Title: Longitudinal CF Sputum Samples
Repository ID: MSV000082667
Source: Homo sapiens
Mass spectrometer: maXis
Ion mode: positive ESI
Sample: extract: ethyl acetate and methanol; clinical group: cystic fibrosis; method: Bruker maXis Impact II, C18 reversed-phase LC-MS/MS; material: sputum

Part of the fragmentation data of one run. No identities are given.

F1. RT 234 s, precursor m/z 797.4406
(84.077 235)
(129.100 468)
(229.155 376)
(369.181 245)
(456.211 350)
(464.250 399)
(482.263 536)
(541.300 266)
(569.294 999)
(797.441 928)

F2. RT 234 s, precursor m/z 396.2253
(70.061 147)
(84.040 149)
(84.076 303)
(86.093 706)
(110.069 101)
(120.078 999)
(129.100 259)
(175.085 98)
(215.139 136)
(235.107 299)

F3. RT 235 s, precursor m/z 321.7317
(84.077 112)
(86.092 999)
(129.099 162)
(130.083 156)
(143.115 426)
(147.109 249)
(199.180 359)
(225.098 273)
(227.173 160)
(246.180 128)

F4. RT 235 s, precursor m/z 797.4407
(129.099 739)
(229.154 434)
(316.189 244)
(369.181 267)
(456.209 341)
(464.252 423)
(482.263 397)
(569.294 999)
(570.295 228)
(797.439 988)

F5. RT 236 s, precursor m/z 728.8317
(70.061 527)
(86.090 717)
(120.077 851)
(202.082 544)
(285.119 555)
(306.159 940)
(341.148 714)
(368.158 656)
(386.165 999)
(662.335 653)

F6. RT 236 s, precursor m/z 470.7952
(70.060 297)
(84.077 299)
(86.092 553)
(110.067 239)
(120.077 384)
(129.099 289)
(183.113 243)
(201.123 290)
(215.139 999)
(243.135 516)

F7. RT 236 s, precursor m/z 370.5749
(70.060 534)
(86.092 932)
(112.083 362)
(155.080 550)
(157.107 457)
(225.170 538)
(242.198 734)
(270.192 654)
(284.124 568)
(355.283 999)

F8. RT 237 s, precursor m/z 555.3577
(86.092 901)
(129.100 842)
(130.083 857)
(147.111 959)
(218.149 942)
(225.171 522)
(284.124 740)
(468.369 614)
(496.361 999)
(555.359 948)

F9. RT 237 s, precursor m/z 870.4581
(213.085 210)
(270.109 158)
(287.136 306)
(370.174 211)
(398.168 999)
(399.174 147)
(469.242 178)
(497.239 443)
(628.329 727)
(629.336 289)

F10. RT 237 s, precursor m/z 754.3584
(86.091 170)
(110.068 155)
(136.073 999)
(165.053 170)
(182.081 348)
(239.104 376)
(265.120 250)
(350.135 219)
(650.292 186)
(749.359 196)

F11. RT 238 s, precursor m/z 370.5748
(70.061 392)
(86.092 999)
(112.083 307)
(155.079 536)
(157.106 325)
(225.170 458)
(242.198 488)
(270.195 466)
(284.124 400)
(355.283 626)

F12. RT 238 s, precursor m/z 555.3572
(86.093 999)
(120.077 347)
(129.100 496)
(147.112 333)
(228.133 422)
(269.161 290)
(287.173 348)
(297.156 886)
(315.168 422)
(496.365 304)

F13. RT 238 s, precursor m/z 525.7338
(84.076 337)
(86.091 264)
(104.047 229)
(110.068 273)
(129.100 999)
(130.063 497)
(159.090 544)
(169.074 334)
(199.086 235)
(273.135 330)

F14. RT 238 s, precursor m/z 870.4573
(70.060 184)
(213.088 186)
(243.133 204)
(287.135 388)
(370.176 292)
(398.169 942)
(399.172 219)
(497.236 594)
(628.331 999)
(629.337 247)

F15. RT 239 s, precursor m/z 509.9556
(84.076 270)
(86.092 415)
(102.050 173)
(120.077 197)
(129.100 999)
(136.073 163)
(186.122 310)
(209.093 181)
(226.122 254)
(386.178 392)

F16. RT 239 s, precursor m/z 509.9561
(84.042 108)
(84.076 378)
(86.093 508)
(102.051 176)
(120.078 209)
(129.100 999)
(141.101 130)
(186.122 281)
(226.121 198)
(386.181 479)

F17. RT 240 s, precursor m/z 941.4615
(183.147 541)
(211.143 782)
(265.118 168)
(293.115 400)
(298.175 205)
(374.207 459)
(503.249 583)
(531.210 213)
(741.346 999)
(742.348 398)

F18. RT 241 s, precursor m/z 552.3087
(72.076 383)
(86.093 633)
(110.068 671)
(120.078 999)
(136.074 366)
(143.116 616)
(331.170 606)
(331.671 373)
(465.211 357)
(493.205 552)

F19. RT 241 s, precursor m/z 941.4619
(183.149 743)
(201.123 181)
(211.144 793)
(293.114 338)
(298.177 257)
(374.208 575)
(503.252 510)
(531.210 358)
(741.348 999)
(742.347 479)

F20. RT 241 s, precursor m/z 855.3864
(102.052 229)
(136.073 999)
(182.080 325)
(239.103 366)
(265.121 235)
(266.120 131)
(293.115 371)
(350.136 285)
(368.143 136)
(741.343 235)

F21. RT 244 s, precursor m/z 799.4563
(86.092 146)
(187.071 169)
(187.107 418)
(213.160 137)
(272.163 157)
(300.156 999)
(399.226 518)
(400.227 138)
(401.205 140)
(512.310 165)

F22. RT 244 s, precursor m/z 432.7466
(72.076 146)
(84.076 200)
(86.092 286)
(120.079 194)
(129.100 999)
(157.058 461)
(175.070 260)
(203.066 253)
(242.187 130)
(256.166 147)

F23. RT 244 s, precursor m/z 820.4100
(199.108 207)
(213.158 214)
(227.101 470)
(277.119 193)
(314.135 300)
(356.146 472)
(443.179 339)
(521.225 999)
(522.227 269)
(608.258 264)

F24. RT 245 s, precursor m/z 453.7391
(86.092 839)
(120.078 999)
(175.118 328)
(202.082 420)
(230.076 429)
(249.124 374)
(271.178 379)
(304.163 353)
(417.249 332)
(451.231 653)

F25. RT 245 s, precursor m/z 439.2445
(86.092 550)
(120.078 600)
(129.098 328)
(130.084 183)
(136.072 225)
(141.099 172)
(147.110 206)
(201.124 999)
(243.108 223)
(260.198 164)

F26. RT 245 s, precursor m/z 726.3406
(84.076 183)
(129.100 999)
(159.090 242)
(213.086 185)
(226.118 246)
(240.134 233)
(244.130 164)
(294.182 185)
(415.168 154)
(544.208 225)

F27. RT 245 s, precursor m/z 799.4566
(86.092 233)
(187.070 251)
(187.107 358)
(215.137 296)
(288.157 223)
(300.157 999)
(399.226 670)
(401.205 321)
(512.314 286)
(613.364 188)

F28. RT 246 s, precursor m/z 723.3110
(84.077 185)
(129.100 999)
(159.090 149)
(213.088 147)
(226.119 195)
(240.134 212)
(294.181 163)
(344.130 158)
(415.163 125)
(544.208 179)

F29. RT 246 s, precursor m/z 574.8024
(86.091 217)
(104.049 606)
(120.078 265)
(129.062 366)
(159.089 332)
(188.070 999)
(205.096 482)
(212.103 291)
(215.137 217)
(240.097 605)

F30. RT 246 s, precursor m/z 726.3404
(84.077 270)
(129.100 999)
(213.086 212)
(226.119 303)
(240.133 247)
(244.130 170)
(294.182 181)
(344.129 170)
(544.208 178)
(726.340 125)

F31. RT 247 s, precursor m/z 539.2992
(70.060 224)
(86.092 674)
(102.053 181)
(110.068 999)
(120.078 275)
(132.100 223)
(169.131 386)
(197.128 187)
(216.096 175)
(267.108 151)

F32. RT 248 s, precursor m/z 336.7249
(74.055 163)
(86.092 547)
(132.099 171)
(169.107 283)
(197.102 255)
(214.129 319)
(282.194 225)
(299.220 999)
(300.223 140)
(327.216 350)

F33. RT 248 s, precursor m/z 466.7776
(86.092 436)
(136.073 294)
(141.100 250)
(169.096 395)
(201.122 999)
(202.126 149)
(229.119 143)
(249.158 162)
(260.199 160)
(428.289 347)

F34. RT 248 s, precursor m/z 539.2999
(70.061 204)
(72.076 160)
(86.092 476)
(102.049 211)
(110.068 999)
(120.077 270)
(132.100 170)
(169.133 251)
(197.127 177)
(201.123 135)

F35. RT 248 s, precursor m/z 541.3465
(70.060 323)
(86.091 871)
(110.067 999)
(120.077 311)
(129.099 241)
(132.099 305)
(136.073 286)
(169.132 330)
(197.127 170)
(201.123 514)

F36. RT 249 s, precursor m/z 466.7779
(86.092 599)
(120.077 174)
(129.100 163)
(136.073 322)
(141.100 359)
(147.111 158)
(156.100 182)
(169.096 422)
(201.122 999)
(428.287 247)

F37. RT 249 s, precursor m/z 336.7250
(86.092 354)
(155.078 116)
(169.106 276)
(186.134 114)
(197.101 230)
(214.130 282)
(282.194 222)
(299.220 999)
(300.221 134)
(327.216 355)

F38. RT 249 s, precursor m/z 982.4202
(150.057 262)
(258.110 451)
(277.117 245)
(300.156 999)
(389.148 359)
(392.149 313)
(407.162 275)
(419.228 304)
(576.270 419)
(833.366 252)

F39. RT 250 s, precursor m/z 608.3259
(70.060 184)
(86.092 398)
(120.077 253)
(159.091 188)
(166.085 131)
(187.143 999)
(201.123 341)
(215.139 769)
(229.119 257)
(277.119 223)

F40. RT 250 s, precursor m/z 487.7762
(84.039 150)
(84.077 177)
(86.092 999)
(102.050 120)
(110.068 137)
(120.078 341)
(129.099 313)
(136.071 162)
(215.139 484)
(243.137 310)

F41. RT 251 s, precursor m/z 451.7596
(70.060 205)
(86.092 405)
(173.127 999)
(174.130 102)
(185.102 215)
(237.134 222)
(254.161 472)
(302.172 100)
(373.235 134)
(401.231 127)

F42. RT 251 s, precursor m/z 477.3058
(86.092 999)
(120.078 380)
(129.100 168)
(155.080 468)
(199.180 876)
(227.177 379)
(256.130 234)
(284.123 955)
(285.129 175)
(397.207 307)

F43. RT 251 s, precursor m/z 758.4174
(70.060 174)
(72.078 69)
(86.091 166)
(102.053 75)
(173.089 70)
(187.107 999)
(188.113 124)
(201.087 79)
(215.138 90)
(288.157 140)

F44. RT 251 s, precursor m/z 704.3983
(86.092 295)
(120.077 493)
(165.102 268)
(215.137 912)
(263.140 192)
(276.136 999)
(359.170 861)
(360.168 285)
(377.183 743)
(378.187 206)

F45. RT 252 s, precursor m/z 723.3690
(72.076 334)
(86.092 959)
(129.100 245)
(136.073 268)
(185.163 999)
(201.123 194)
(213.160 378)
(368.159 199)
(386.167 273)
(629.333 191)

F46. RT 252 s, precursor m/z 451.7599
(86.092 591)
(120.078 370)
(128.105 159)
(173.126 999)
(185.099 169)
(237.133 241)
(254.160 353)
(302.171 153)
(373.237 153)
(401.232 180)

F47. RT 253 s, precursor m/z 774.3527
(86.092 376)
(158.043 281)
(203.065 136)
(231.061 427)
(273.072 480)
(388.100 999)
(389.103 143)
(473.188 257)
(501.185 469)
(572.221 234)

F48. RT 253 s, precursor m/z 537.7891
(86.093 358)
(120.078 204)
(129.098 166)
(141.100 120)
(147.110 111)
(156.099 106)
(201.123 999)
(229.118 167)
(229.156 111)
(274.104 170)

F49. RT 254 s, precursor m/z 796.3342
(296.162 88)
(388.099 78)
(409.245 265)
(410.080 69)
(500.309 100)
(524.270 143)
(639.300 162)
(683.249 301)
(684.252 73)
(796.334 999)

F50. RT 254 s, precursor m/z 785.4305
(86.092 72)
(169.131 51)
(197.129 53)
(316.118 54)
(356.163 118)
(393.227 48)
(510.297 72)
(686.364 203)
(687.363 50)
(785.430 999)

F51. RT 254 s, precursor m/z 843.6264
(166.085 431)
(217.082 481)
(237.123 316)
(245.077 843)
(267.135 573)
(328.115 836)
(346.125 999)
(459.247 375)
(491.178 348)
(816.390 387)

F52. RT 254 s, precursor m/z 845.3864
(120.078 511)
(136.075 392)
(166.086 539)
(217.081 653)
(226.156 315)
(245.078 971)
(267.136 687)
(328.116 902)
(346.124 999)
(459.243 330)

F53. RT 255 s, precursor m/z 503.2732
(70.061 204)
(72.076 448)
(86.092 514)
(120.077 999)
(175.115 217)
(201.123 466)
(230.079 429)
(271.178 198)
(288.204 207)
(451.231 255)

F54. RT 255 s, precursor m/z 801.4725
(215.138 481)
(252.136 528)
(270.145 814)
(339.169 392)
(357.179 387)
(369.214 782)
(456.248 425)
(500.309 999)
(571.309 578)
(670.373 400)

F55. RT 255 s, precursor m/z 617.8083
(86.092 942)
(120.077 449)
(201.124 249)
(202.081 600)
(230.078 999)
(245.078 796)
(269.126 242)
(343.166 305)
(358.160 294)
(416.194 301)

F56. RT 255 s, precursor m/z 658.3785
(86.092 280)
(101.067 403)
(136.073 140)
(173.055 258)
(229.153 181)
(273.121 140)
(301.117 999)
(329.182 172)
(414.201 445)
(415.201 146)

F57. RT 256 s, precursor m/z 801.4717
(215.138 450)
(252.134 599)
(270.146 999)
(339.166 386)
(341.218 396)
(357.178 399)
(369.215 692)
(500.310 771)
(571.310 375)
(670.381 385)

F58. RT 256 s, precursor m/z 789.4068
(70.060 267)
(86.092 401)
(203.102 461)
(213.084 351)
(213.160 329)
(231.171 324)
(287.138 423)
(342.204 999)
(398.171 387)
(441.270 318)

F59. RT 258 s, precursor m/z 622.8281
(86.092 662)
(110.069 316)
(120.078 999)
(129.101 256)
(136.073 281)
(199.177 182)
(201.117 209)
(217.083 243)
(245.076 190)
(540.010 211)

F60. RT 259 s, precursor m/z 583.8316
(70.061 385)
(84.076 343)
(86.092 756)
(129.100 657)
(183.076 364)
(186.122 357)
(200.101 446)
(212.101 999)
(229.155 798)
(325.188 482)
